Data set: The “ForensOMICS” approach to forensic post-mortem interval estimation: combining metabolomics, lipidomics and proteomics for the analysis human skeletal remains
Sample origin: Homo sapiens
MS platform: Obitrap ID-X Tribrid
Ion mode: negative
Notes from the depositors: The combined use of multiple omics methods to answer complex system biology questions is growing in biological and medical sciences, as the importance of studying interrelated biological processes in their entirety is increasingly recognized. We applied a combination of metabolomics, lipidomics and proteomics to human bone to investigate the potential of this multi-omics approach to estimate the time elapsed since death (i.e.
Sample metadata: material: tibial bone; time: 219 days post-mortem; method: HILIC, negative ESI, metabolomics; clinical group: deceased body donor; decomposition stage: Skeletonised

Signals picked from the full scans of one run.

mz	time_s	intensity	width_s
779.586	344	3.2e4	9
721.546	344	3.2e4	5
513.429	344	2.9e4	8
1129.666	344	2.8e4	7
692.485	344	3.8e4	8
592.492	344	3.2e4	8
409.309	345	7.8e4	6
733.500	345	8.9e4	6
641.512	347	9.4e4	7
1067.652	347	8.8e4	8
934.661	347	4.0e4	5
1078.683	347	3.4e4	7
597.392	347	3.3e4	5
377.242	347	2.7e4	23
921.576	348	4.9e4	9
1141.667	348	3.3e4	5
552.461	348	3.0e4	9
595.503	348	7.6e4	5
977.562	348	5.7e4	8
444.889	348	2.8e4	15
1053.704	348	2.7e4	6
759.516	349	3.8e4	9
693.505	349	3.1e4	5
630.511	350	9.9e4	6
694.490	350	3.6e4	7
903.518	351	3.3e4	6
1027.688	351	2.7e4	6
479.445	351	6.2e4	9
658.514	351	5.8e4	6
1117.712	352	1.3e5	8
1134.702	352	3.9e4	7
572.485	352	3.5e4	9
1037.718	352	4.0e4	5
801.534	352	3.6e4	5
534.487	354	1.2e5	8
576.472	354	7.4e4	6
872.697	354	6.5e4	6
660.430	354	3.8e4	5
560.502	354	7.3e4	7
757.417	354	4.9e4	6
